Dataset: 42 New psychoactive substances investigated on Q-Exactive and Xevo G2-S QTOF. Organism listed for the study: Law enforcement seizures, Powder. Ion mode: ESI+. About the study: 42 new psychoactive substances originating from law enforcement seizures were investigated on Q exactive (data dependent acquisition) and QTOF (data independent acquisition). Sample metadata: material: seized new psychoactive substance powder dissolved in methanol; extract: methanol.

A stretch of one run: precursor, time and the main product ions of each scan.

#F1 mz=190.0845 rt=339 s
117.070/9% 131.085/49% 132.089/5% 159.095/1% 159.117/100% 159.143/1% 160.120/15%

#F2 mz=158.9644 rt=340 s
117.070/22% 118.074/3% 131.086/100% 132.089/12%

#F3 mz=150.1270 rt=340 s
68.984/5% 82.015/10% 86.994/12% 89.061/33% 100.026/40% 105.005/23% 110.011/10% 118.037/18% 123.016/5% 128.021/100% 129.022/10% 134.062/7% 146.032/28% 150.130/61%

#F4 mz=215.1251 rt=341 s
84.960/30% 88.077/5% 92.951/18% 102.971/4% 111.045/8% 125.988/4% 132.904/8% 143.998/9% 155.071/8% 173.082/8% 199.097/5% 215.125/100%

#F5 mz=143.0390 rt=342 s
56.966/2% 59.061/4% 60.046/1% 62.930/12% 70.014/4% 79.018/15% 80.941/2% 84.961/1% 88.025/13% 100.112/3% 103.957/8% 120.024/3% 121.966/100% 131.963/1%

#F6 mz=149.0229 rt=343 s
64.928/22% 82.015/5% 86.994/6% 89.060/10% 100.025/18% 105.004/10% 105.955/7% 118.037/4% 123.964/100% 124.969/5% 128.019/44% 146.030/11% 146.980/7% 149.023/9%

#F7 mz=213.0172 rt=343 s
84.961/94% 88.077/23% 88.953/100% 102.972/18% 106.965/21% 125.988/16% 129.981/18% 132.905/4% 143.997/35% 147.990/29% 162.009/5% 177.129/4% 195.124/4% 195.140/5%

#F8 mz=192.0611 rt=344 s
82.015/1% 86.994/2% 100.026/2% 110.010/4% 117.070/12% 128.019/16% 129.022/3% 131.086/52% 132.091/12% 146.031/2% 159.117/100% 160.120/31% 161.126/4% 190.159/25%

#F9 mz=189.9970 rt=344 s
110.009/1% 117.070/8% 128.020/5% 131.086/46% 132.089/6% 159.096/1% 159.117/100% 160.120/16%

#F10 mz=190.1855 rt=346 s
100.025/2% 110.009/2% 117.070/8% 128.019/10% 131.086/48% 132.089/5% 146.030/2% 159.096/2% 159.117/100% 159.144/1% 160.120/15% 166.981/1%

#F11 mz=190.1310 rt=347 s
100.025/1% 110.009/3% 117.070/8% 128.019/12% 131.086/47% 132.089/6% 146.030/2% 159.095/1% 159.117/100% 159.143/1% 160.120/15% 166.981/1%

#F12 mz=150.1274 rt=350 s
68.984/7% 82.014/14% 86.993/17% 89.060/44% 100.025/41% 105.004/21% 110.009/12% 118.035/17% 123.015/6% 128.019/100% 129.022/10% 134.060/11% 146.030/27% 150.128/82%

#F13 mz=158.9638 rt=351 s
72.045/1% 72.081/12% 90.977/10% 95.087/2% 117.070/23% 118.074/1% 131.086/100% 132.089/13% 157.086/1%

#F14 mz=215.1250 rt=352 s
83.050/6% 84.960/47% 88.077/7% 92.951/31% 111.045/10% 143.998/8% 155.070/16% 173.083/22% 181.124/9% 215.125/100%

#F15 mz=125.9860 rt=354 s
58.066/5% 59.018/3% 84.961/21% 90.104/3% 93.874/3% 124.078/15% 124.087/100%

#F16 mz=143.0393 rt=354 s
56.966/2% 59.061/3% 60.045/1% 62.930/12% 70.013/3% 79.019/16% 80.941/1% 88.024/12% 100.113/3% 103.957/7% 120.024/3% 121.966/100% 131.962/2%

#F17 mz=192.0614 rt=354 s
82.014/6% 100.025/11% 105.005/5% 110.009/13% 117.070/11% 128.019/72% 129.022/10% 130.017/9% 131.086/53% 132.089/10% 146.030/15% 159.117/100% 160.120/28% 190.159/23%

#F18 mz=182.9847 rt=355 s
56.966/3% 72.939/7% 84.960/100% 90.949/5% 98.985/23% 102.971/17% 113.964/59% 120.982/4% 125.986/12% 127.016/12% 131.974/27% 141.959/17% 143.997/20% 159.969/19%

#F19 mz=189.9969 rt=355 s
86.993/1% 100.025/2% 110.009/4% 117.070/8% 128.019/18% 131.086/48% 132.089/5% 146.030/4% 151.035/1% 159.117/100% 159.138/2% 160.120/14% 164.983/3% 166.981/3%

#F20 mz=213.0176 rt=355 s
52.980/3% 67.987/3% 81.071/3% 84.960/85% 88.076/22% 88.953/100% 102.971/5% 106.965/13% 120.981/4% 125.988/15% 129.980/7% 143.997/30% 147.990/22% 195.124/4%

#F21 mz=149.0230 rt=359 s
64.929/22% 86.994/6% 89.061/9% 100.026/14% 105.005/7% 105.956/6% 118.036/6% 123.966/100% 124.969/5% 124.979/4% 128.021/37% 146.032/9% 146.982/4% 149.025/5%

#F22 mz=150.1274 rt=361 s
68.984/4% 82.014/10% 86.993/15% 89.060/40% 100.025/37% 105.004/22% 110.010/11% 118.035/18% 123.015/6% 128.019/100% 129.022/9% 134.060/11% 146.032/25% 150.128/80%

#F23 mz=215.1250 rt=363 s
76.876/7% 84.961/37% 88.077/15% 92.951/31% 101.096/7% 111.045/24% 132.904/6% 155.072/31% 156.817/6% 173.083/13% 215.126/100%

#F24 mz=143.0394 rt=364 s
56.966/1% 59.061/3% 62.930/13% 70.014/2% 79.019/15% 80.941/2% 84.961/1% 88.024/12% 97.030/1% 100.112/3% 103.957/8% 120.024/3% 121.966/100% 131.962/2%

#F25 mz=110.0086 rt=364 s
67.056/23% 69.046/80% 70.066/100% 108.082/76%

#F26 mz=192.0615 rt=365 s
82.015/7% 86.993/7% 100.025/15% 110.009/18% 117.070/7% 128.019/100% 129.022/16% 130.017/12% 131.086/37% 132.089/9% 146.030/18% 159.117/76% 160.120/21% 190.159/16%

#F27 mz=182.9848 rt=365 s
56.943/5% 72.939/8% 84.960/100% 98.985/26% 102.971/19% 113.964/67% 120.982/8% 125.987/11% 127.017/8% 131.975/28% 141.961/12% 143.997/26% 159.969/18% 162.009/3%

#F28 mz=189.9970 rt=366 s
82.014/2% 86.993/2% 100.025/5% 110.009/7% 117.070/8% 128.019/38% 131.085/46% 132.089/5% 146.030/7% 151.036/2% 159.117/100% 160.120/15% 164.983/4% 166.981/6%

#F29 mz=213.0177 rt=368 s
84.960/77% 87.957/3% 88.076/22% 88.953/100% 89.060/4% 92.117/4% 102.972/12% 106.965/17% 125.988/12% 129.981/13% 143.997/27% 147.992/20% 162.094/3%

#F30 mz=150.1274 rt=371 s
68.983/5% 82.014/11% 86.993/14% 89.060/38% 100.025/39% 105.004/22% 110.010/10% 118.035/16% 123.015/4% 128.019/100% 129.022/10% 134.062/9% 146.030/22% 150.128/82%

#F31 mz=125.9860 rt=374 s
58.066/3% 81.071/3% 83.062/5% 84.957/3% 84.961/16% 92.119/3% 102.971/4% 109.077/3% 124.078/13% 124.087/100%

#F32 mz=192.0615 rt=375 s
82.014/7% 86.993/9% 100.025/14% 105.004/6% 110.009/16% 128.019/100% 129.022/17% 130.018/10% 131.086/23% 146.030/21% 151.035/7% 159.117/45% 160.120/14% 190.159/11%

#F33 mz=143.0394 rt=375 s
59.061/4% 62.930/13% 70.013/2% 79.019/16% 80.941/1% 88.024/12% 100.113/3% 101.072/1% 103.956/8% 120.024/2% 121.966/100% 131.963/1%

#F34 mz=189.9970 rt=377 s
82.014/2% 86.993/3% 100.025/6% 110.009/8% 117.070/8% 128.019/49% 131.086/47% 132.089/5% 146.030/10% 151.036/3% 159.117/100% 160.120/15% 164.983/6% 166.981/8%

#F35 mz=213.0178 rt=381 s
65.917/2% 84.960/74% 88.076/22% 88.953/100% 102.972/13% 106.964/12% 124.976/5% 125.988/13% 129.981/13% 143.997/31% 147.990/32%

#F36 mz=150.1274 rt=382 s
68.984/7% 82.015/10% 86.994/15% 89.060/36% 100.025/43% 105.004/23% 110.010/10% 118.037/16% 123.015/5% 128.019/100% 129.022/11% 134.062/10% 146.030/29% 150.128/82%

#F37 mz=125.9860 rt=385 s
52.964/2% 81.071/3% 83.062/3% 84.960/18% 102.971/4% 109.077/3% 117.932/3% 124.078/13% 124.087/100%

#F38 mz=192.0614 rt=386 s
82.014/8% 86.994/8% 100.025/16% 110.010/14% 128.019/100% 129.022/17% 130.018/11% 131.085/22% 132.091/5% 146.030/20% 151.036/7% 159.117/38% 160.120/9% 190.159/7%

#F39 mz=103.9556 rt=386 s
58.066/4% 64.016/15% 74.097/11% 102.128/100%

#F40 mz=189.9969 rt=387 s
82.014/4% 86.993/5% 100.025/9% 110.009/9% 117.070/9% 128.019/70% 131.086/46% 132.089/5% 146.030/15% 151.036/5% 159.117/100% 160.120/14% 164.983/8% 166.981/11%

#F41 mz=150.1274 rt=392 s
68.983/7% 82.015/13% 86.993/18% 89.060/40% 100.025/40% 105.004/25% 110.010/13% 118.036/14% 123.015/3% 128.019/100% 129.021/15% 134.060/10% 146.032/25% 150.128/89%

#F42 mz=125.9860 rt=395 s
58.066/4% 65.977/3% 81.071/4% 83.062/4% 84.961/15% 92.118/3% 106.066/4% 120.869/3% 124.040/5% 124.087/100%

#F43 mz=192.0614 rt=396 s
82.014/6% 86.994/8% 100.025/14% 105.004/7% 110.010/15% 128.019/100% 129.022/18% 130.018/12% 131.086/17% 146.030/20% 151.036/7% 159.117/28% 160.120/7% 190.159/7%

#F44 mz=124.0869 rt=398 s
56.966/5% 79.019/8% 83.062/2% 84.961/4% 85.075/1% 88.024/10% 96.045/2% 96.908/1% 102.972/1% 122.097/60% 124.087/100%

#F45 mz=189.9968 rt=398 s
82.014/5% 86.993/5% 100.025/11% 110.009/13% 117.070/10% 128.019/92% 131.086/50% 132.089/6% 146.030/20% 151.036/6% 159.117/100% 160.120/17% 164.983/10% 166.981/14%

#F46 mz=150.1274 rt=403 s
68.983/6% 82.015/10% 86.993/14% 89.060/35% 100.025/40% 101.026/3% 105.004/21% 110.009/11% 118.035/14% 128.019/100% 129.022/9% 134.060/11% 146.030/22% 150.128/92%

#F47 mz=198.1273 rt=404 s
72.046/4% 74.097/100% 83.087/4% 90.978/20% 100.076/28% 106.992/25% 113.965/5% 125.003/48% 128.021/11% 128.952/12% 146.963/4% 158.005/15% 176.015/14% 198.127/78%

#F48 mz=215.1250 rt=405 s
56.077/5% 78.980/6% 84.961/43% 88.077/7% 92.951/20% 111.045/13% 138.072/6% 143.998/8% 155.072/7% 173.082/11% 181.124/10% 213.148/11% 215.125/100%

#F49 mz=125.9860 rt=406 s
59.016/2% 81.071/3% 83.062/3% 84.961/18% 86.062/3% 92.116/3% 124.041/3% 124.078/13% 124.089/100%

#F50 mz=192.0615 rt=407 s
82.014/7% 86.994/8% 100.025/15% 105.004/6% 110.010/15% 128.019/100% 129.022/16% 130.018/11% 131.087/14% 146.030/20% 151.035/7% 159.117/25% 160.122/7% 190.159/6%

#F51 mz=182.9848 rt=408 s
72.938/5% 84.960/100% 90.949/3% 98.985/19% 102.971/13% 113.964/55% 120.982/7% 125.987/13% 127.017/7% 131.974/28% 141.961/11% 143.997/19% 155.048/4% 159.971/17%

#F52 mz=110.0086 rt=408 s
69.046/38% 70.066/100% 81.989/15% 108.082/72%

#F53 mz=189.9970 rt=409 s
82.014/5% 100.025/10% 105.004/5% 110.009/14% 117.070/7% 128.019/100% 131.086/41% 132.089/5% 146.030/20% 151.036/8% 159.117/86% 160.120/15% 164.983/9% 166.981/15%

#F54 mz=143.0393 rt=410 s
56.966/1% 59.061/3% 60.046/1% 62.930/12% 70.014/2% 79.019/11% 80.941/1% 88.024/11% 97.030/1% 100.113/3% 103.957/6% 120.025/3% 121.966/100% 131.963/1%

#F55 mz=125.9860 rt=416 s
53.043/2% 58.066/3% 65.953/2% 81.071/6% 83.062/3% 84.961/16% 109.077/3% 124.039/3% 124.087/100%

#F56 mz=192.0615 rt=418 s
82.014/5% 86.994/8% 100.025/15% 105.005/7% 110.010/14% 128.019/100% 129.020/16% 130.017/11% 131.085/11% 146.030/21% 151.035/7% 159.117/20% 160.120/6% 190.159/5%

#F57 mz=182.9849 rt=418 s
72.939/8% 84.960/100% 90.949/4% 98.985/18% 102.972/15% 113.109/4% 113.964/58% 120.982/4% 125.988/10% 127.017/7% 131.974/25% 141.960/12% 143.997/26% 159.971/17%

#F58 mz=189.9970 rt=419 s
82.014/5% 86.993/6% 100.025/13% 105.004/7% 110.009/15% 117.070/8% 128.019/100% 131.086/41% 146.030/22% 151.035/8% 159.117/82% 160.120/12% 164.983/12% 166.981/15%

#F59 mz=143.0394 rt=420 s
56.966/1% 59.061/3% 62.930/13% 70.013/3% 79.019/13% 80.941/2% 88.024/12% 100.113/3% 103.957/8% 120.025/2% 121.966/100% 131.962/2%

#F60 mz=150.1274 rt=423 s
68.983/7% 82.015/11% 86.994/14% 89.060/42% 100.025/42% 105.004/20% 110.010/6% 118.035/15% 128.019/98% 129.022/9% 134.062/10% 146.030/26% 147.032/3% 150.128/100%

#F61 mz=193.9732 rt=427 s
82.015/9% 86.993/12% 89.060/12% 100.025/21% 102.022/8% 105.004/13% 110.010/13% 118.036/8% 128.019/100% 129.020/27% 130.017/37% 146.030/17% 148.027/8% 151.036/7%

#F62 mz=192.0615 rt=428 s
82.014/6% 86.994/7% 100.025/14% 105.004/7% 110.009/13% 118.035/5% 128.019/100% 129.020/16% 130.017/11% 131.085/9% 146.030/21% 151.036/7% 159.117/17% 160.122/5%

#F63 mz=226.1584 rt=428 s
72.938/3% 84.960/24% 90.977/66% 100.113/8% 113.965/14% 117.981/2% 141.960/4% 143.999/9% 158.966/8% 159.971/7% 161.972/3% 162.009/10% 166.043/3% 226.159/100%

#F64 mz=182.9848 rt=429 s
72.939/5% 84.961/100% 98.985/19% 102.972/21% 113.109/5% 113.966/62% 120.982/4% 125.988/11% 127.016/6% 131.976/17% 139.124/5% 141.961/11% 143.999/20% 159.969/17%

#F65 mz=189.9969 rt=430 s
82.014/5% 86.993/5% 100.025/12% 105.004/6% 110.009/13% 117.070/6% 128.019/100% 131.086/35% 146.030/22% 151.035/9% 159.117/74% 160.120/10% 164.983/10% 166.981/15%

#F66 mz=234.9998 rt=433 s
51.943/5% 89.878/6% 101.061/10% 152.949/35% 170.958/100% 173.083/12% 194.099/28% 217.109/8%

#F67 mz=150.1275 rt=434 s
68.983/4% 82.015/8% 86.994/11% 89.060/34% 100.026/40% 105.004/18% 110.010/10% 118.035/18% 123.015/7% 128.019/94% 129.022/10% 134.060/11% 146.030/26% 150.128/100%

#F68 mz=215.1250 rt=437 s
60.016/5% 84.058/5% 84.961/40% 88.077/11% 91.101/5% 92.116/5% 92.951/26% 111.045/10% 132.904/8% 137.097/5% 155.070/7% 194.811/6% 215.125/100%

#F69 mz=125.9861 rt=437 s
58.066/3% 79.922/2% 81.071/4% 84.961/14% 124.078/13% 124.087/100%

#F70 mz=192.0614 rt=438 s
82.015/5% 86.993/8% 100.025/13% 105.004/7% 110.010/13% 118.036/5% 128.019/100% 129.022/16% 130.018/12% 131.086/8% 146.030/20% 151.035/7% 159.117/16% 160.120/4%

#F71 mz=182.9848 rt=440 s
72.939/9% 84.960/100% 90.949/3% 98.985/21% 102.972/20% 113.964/61% 120.982/3% 123.082/4% 125.988/9% 127.017/7% 131.974/21% 141.960/11% 143.997/22% 159.971/11%

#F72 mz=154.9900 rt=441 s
56.966/3% 58.066/5% 84.082/16% 97.066/3% 98.986/3% 109.102/4% 111.092/100% 112.077/3% 113.108/4% 113.965/9% 114.093/11% 130.018/12% 131.975/4% 148.029/3%

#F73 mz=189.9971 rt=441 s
82.014/5% 86.994/6% 100.025/13% 105.005/5% 110.009/13% 117.071/5% 128.019/100% 131.086/27% 146.030/21% 151.035/7% 159.117/58% 160.122/9% 164.983/10% 166.981/13%

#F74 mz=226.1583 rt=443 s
81.071/3% 84.960/31% 90.977/100% 97.970/3% 100.113/4% 113.965/19% 117.981/3% 131.975/5% 141.960/5% 143.998/12% 158.966/5% 159.971/11% 162.009/13% 226.159/81%

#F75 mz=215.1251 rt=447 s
80.090/6% 84.961/32% 88.077/7% 92.951/24% 97.983/7% 106.059/6% 108.129/6% 111.045/10% 134.893/6% 155.072/12% 167.029/6% 173.082/10% 215.126/100%

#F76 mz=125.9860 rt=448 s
58.066/3% 59.909/2% 81.071/3% 83.062/3% 84.961/6% 85.030/4% 103.850/3% 124.040/4% 124.078/16% 124.087/100%

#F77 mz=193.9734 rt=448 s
82.015/6% 86.994/7% 89.061/9% 100.026/18% 102.023/6% 105.004/11% 110.010/11% 128.019/100% 129.022/32% 130.019/41% 146.032/22% 147.033/8% 148.029/8% 151.036/8%

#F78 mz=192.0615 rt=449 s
82.015/6% 86.994/8% 100.025/15% 105.005/7% 110.010/12% 118.035/5% 128.019/100% 129.022/15% 130.018/12% 131.086/7% 146.030/24% 151.035/8% 159.117/15% 190.159/4%

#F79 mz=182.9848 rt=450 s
72.938/4% 84.960/100% 90.949/4% 98.985/18% 102.971/19% 113.964/52% 120.982/4% 125.987/11% 127.017/10% 131.974/22% 139.124/3% 141.960/11% 143.997/19% 159.971/18%

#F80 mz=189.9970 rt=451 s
82.014/5% 86.993/5% 100.025/12% 105.004/5% 110.010/11% 117.070/5% 128.019/100% 131.086/27% 146.030/21% 151.035/9% 159.117/53% 160.120/9% 164.983/10% 166.981/14%

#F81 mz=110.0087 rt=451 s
69.046/27% 70.067/100% 81.071/16% 108.082/100%

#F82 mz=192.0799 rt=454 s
82.014/6% 86.993/8% 100.025/14% 105.004/7% 110.009/13% 118.035/4% 128.019/100% 129.020/15% 130.017/11% 131.085/7% 146.030/20% 151.035/6% 159.117/11% 192.081/31%

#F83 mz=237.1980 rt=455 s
192.081/17% 193.086/5% 194.096/100% 194.126/2% 195.100/17% 196.103/1% 220.076/2%

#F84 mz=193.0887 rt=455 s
68.983/5% 82.014/8% 86.994/7% 100.025/17% 105.004/8% 110.009/17% 112.008/5% 128.019/100% 129.022/19% 130.018/20% 146.030/21% 147.033/6% 151.037/6% 193.090/15%

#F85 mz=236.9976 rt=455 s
192.081/19% 193.086/4% 194.096/100% 195.100/18% 220.075/2%

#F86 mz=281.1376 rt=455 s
192.081/8% 193.086/2% 194.096/57% 195.100/6% 220.075/2% 237.102/100% 238.105/14%

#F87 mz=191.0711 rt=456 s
82.014/6% 86.993/8% 100.025/16% 105.004/7% 110.009/13% 118.035/4% 128.019/100% 129.020/9% 131.085/10% 146.030/21% 151.035/7% 159.117/20% 160.120/3% 191.073/4%

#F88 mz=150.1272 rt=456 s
68.983/8% 82.014/11% 86.994/19% 89.060/29% 100.025/48% 105.004/25% 110.009/11% 118.035/16% 123.015/6% 128.019/100% 129.022/14% 134.062/8% 146.030/25% 150.128/95%

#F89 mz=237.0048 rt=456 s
192.081/20% 193.086/4% 194.067/2% 194.096/100% 194.134/1% 195.100/18% 220.075/2%

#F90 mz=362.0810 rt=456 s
56.966/18% 84.961/41% 90.977/26% 102.971/4% 158.966/5% 250.057/5% 268.068/22% 293.064/21% 311.070/43% 321.054/100% 322.059/24% 323.095/4% 339.065/59% 340.075/21%

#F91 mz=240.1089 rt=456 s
192.080/2% 193.084/18% 194.097/13% 195.100/100% 196.103/17% 197.106/1% 221.079/2% 238.105/57% 240.110/1%
